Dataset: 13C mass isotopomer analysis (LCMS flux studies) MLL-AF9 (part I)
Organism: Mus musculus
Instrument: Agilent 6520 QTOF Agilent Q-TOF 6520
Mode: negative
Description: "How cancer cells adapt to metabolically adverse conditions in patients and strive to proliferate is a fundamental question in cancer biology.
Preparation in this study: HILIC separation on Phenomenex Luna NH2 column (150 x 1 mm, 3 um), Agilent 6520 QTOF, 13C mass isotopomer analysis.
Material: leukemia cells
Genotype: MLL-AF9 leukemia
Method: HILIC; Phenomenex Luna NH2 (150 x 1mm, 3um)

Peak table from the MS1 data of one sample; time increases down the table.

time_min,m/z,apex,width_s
26.59,477.260,1.2e3,19
26.61,272.182,2.3e3,5
26.61,837.423,2.0e3,22
26.61,664.328,2.0e3,42
26.61,662.335,1.6e3,12
26.61,165.041,1.4e3,10
26.61,739.358,1.4e3,28
26.61,692.338,1.4e3,19
26.61,646.314,1.3e3,18
26.61,811.408,1.2e3,13
26.63,661.369,2.5e3,42
26.63,753.376,2.2e3,27
26.63,486.249,2.0e3,72
26.63,727.356,1.5e3,44
26.63,519.267,1.4e3,13
26.64,699.353,1.9e3,38
26.64,675.340,1.6e3,32
26.64,857.416,1.5e3,29
26.64,712.328,1.2e3,24
26.64,401.196,1.2e3,21
26.64,791.365,1.2e3,15
26.66,839.411,1.7e3,24
26.66,698.338,1.3e3,14
26.66,680.327,1.2e3,35
26.68,330.976,1.6e3,5
26.68,929.436,1.6e3,23
26.68,504.271,1.4e3,48
26.69,315.252,3.5e3,7
26.69,515.279,2.9e3,26
26.69,351.229,2.2e3,8
26.69,635.353,1.7e3,51
26.69,875.411,1.5e3,26
26.69,695.341,1.3e3,16
26.71,513.294,3.0e3,45
26.71,197.806,2.3e3,125
26.71,517.270,2.2e3,40
26.71,472.246,2.0e3,50
26.71,755.374,1.7e3,27
26.71,931.428,1.6e3,24
26.71,174.058,1.3e3,36
26.71,446.237,1.2e3,18
26.73,503.273,3.6e3,58
26.73,1030.357,3.2e3,8
26.73,697.345,2.4e3,44
26.73,199.169,2.4e3,8
26.74,514.671,6.2e3,8
26.74,273.153,4.6e3,11
26.74,272.147,4.2e3,6
26.74,470.254,3.5e3,79
26.74,663.345,2.6e3,55
26.74,380.976,2.0e3,6
26.74,488.270,1.8e3,12
26.74,121.036,1.5e3,14
26.74,519.273,1.3e3,7
26.76,274.146,1.6e3,6
26.76,873.410,1.4e3,23
26.76,444.970,1.4e3,5
26.76,516.278,1.3e3,44
26.78,505.271,1.8e3,51
26.78,514.291,1.3e3,30
26.78,327.161,1.2e3,7
26.79,529.287,2.5e3,32
26.79,401.194,1.7e3,18
26.79,502.255,1.6e3,53
26.79,460.229,1.6e3,32
26.81,501.265,2.9e3,26
26.81,430.978,1.7e3,6
26.81,494.968,1.7e3,6
26.83,455.132,4.1e3,10
26.83,515.675,1.4e3,14
26.84,227.200,4.9e3,8
26.84,363.054,1.7e3,9
26.84,439.287,1.3e3,6
26.84,117.037,1.2e3,8
26.86,679.217,2.7e3,7
26.86,544.965,1.8e3,7
26.86,480.969,1.5e3,8
26.86,477.265,1.4e3,24
26.88,487.280,5.0e3,58
26.88,563.115,4.7e3,8
26.88,447.017,4.3e3,12
26.88,393.029,1.8e3,9
26.88,355.011,1.2e3,9
26.89,346.067,2.5e3,10
26.89,458.220,1.6e3,49
26.89,365.096,1.5e3,5
26.91,241.216,3.6e3,9
26.91,279.232,2.8e3,9
26.91,489.275,2.8e3,51
26.91,353.014,2.6e3,7
26.91,253.214,1.4e3,6
26.93,223.027,6.0e3,10
26.93,515.281,3.1e3,30
26.93,594.962,1.6e3,7
26.93,531.284,1.6e3,55
26.93,273.153,1.3e3,22
26.94,239.059,5.2e3,11
26.94,501.263,2.8e3,32
26.96,360.132,1.3e3,6
26.96,358.156,1.3e3,67
26.96,255.820,1.2e3,20
26.98,488.272,1.8e3,42
26.98,644.960,1.7e3,8
26.98,699.348,1.6e3,26
26.99,328.170,1.5e3,12
26.99,257.821,1.2e3,11
27.03,281.248,5.6e3,10
27.03,249.159,4.2e3,12
27.03,499.280,2.0e3,41
27.03,471.255,1.3e3,43
27.04,259.920,2.2e3,28
27.04,331.103,1.7e3,17
27.04,336.897,1.7e3,25
27.04,694.955,1.7e3,7
27.04,500.265,1.3e3,26
27.04,286.910,1.2e3,29
27.04,257.818,1.2e3,45
27.06,276.930,1.5e3,26
27.06,545.285,1.4e3,36
27.06,477.049,1.2e3,4
27.08,269.248,2.9e3,11
27.08,463.035,2.7e3,11
27.08,424.048,2.2e3,4
27.08,449.036,1.8e3,8
27.08,191.054,1.5e3,6
27.08,332.914,1.3e3,27
27.09,271.157,3.1e3,23
27.09,265.145,2.1e3,8
27.09,388.131,1.8e3,40
27.09,446.231,1.5e3,6
27.09,337.206,1.3e3,6
27.09,314.902,1.2e3,17
27.11,397.078,2.8e3,8
27.11,307.192,2.0e3,9
27.11,517.262,1.8e3,24
27.11,477.058,1.7e3,7
27.11,497.284,1.5e3,13
27.11,274.051,1.3e3,27
27.14,458.229,1.5e3,19
27.16,195.810,1.8e3,95
27.19,472.251,2.1e3,35
27.19,484.135,1.4e3,25
27.21,513.069,2.5e3,12
27.21,329.090,1.3e3,28
27.21,505.265,1.2e3,11
27.23,347.090,5.5e3,10
27.23,597.094,3.3e3,9
27.23,174.954,1.9e3,12
27.24,387.062,3.9e3,12
27.24,587.106,1.9e3,29
27.24,371.087,1.5e3,17
27.24,559.176,1.3e3,16
27.24,651.203,1.3e3,15
27.26,744.518,1.7e3,18
27.28,134.894,3.6e3,140
27.28,345.081,3.2e3,7
27.28,265.148,2.1e3,13
27.28,469.128,1.9e3,12
27.28,502.259,1.3e3,15
27.28,986.999,1.2e3,15
27.29,663.457,2.9e3,27
27.29,649.209,2.0e3,16
27.29,931.494,1.5e3,15
27.29,589.381,1.3e3,19
27.31,529.280,1.6e3,6
27.31,249.974,1.5e3,35
27.31,967.522,1.4e3,26
27.31,941.512,1.4e3,22
27.31,482.246,1.4e3,9
27.33,547.095,5.6e3,15
27.33,399.060,3.5e3,8
27.33,537.039,1.8e3,15
27.34,483.134,3.3e3,26
27.34,493.103,1.8e3,11
27.36,1140.075,5.0e3,16
27.36,343.084,3.2e3,12
27.36,965.510,2.9e3,20
27.36,569.096,2.1e3,29
27.38,525.132,3.6e3,13
27.38,944.525,2.2e3,28
27.39,526.128,1.6e3,5
27.39,236.175,1.5e3,41
27.39,483.256,1.2e3,31
27.43,471.259,3.8e3,39
27.43,785.514,2.7e3,20
27.43,482.254,1.6e3,7
27.44,311.161,3.6e3,17
27.44,469.156,2.5e3,6
27.44,897.284,2.2e3,13
27.44,515.276,2.0e3,7
27.44,1142.085,1.6e3,46
27.44,957.253,1.5e3,18
27.44,798.521,1.4e3,14
27.46,597.115,6.3e3,15
27.46,451.159,4.8e3,13
27.46,819.306,3.9e3,10
27.46,463.133,2.7e3,12
27.46,793.310,2.2e3,10
27.48,784.511,5.5e3,19
27.48,943.529,3.4e3,29
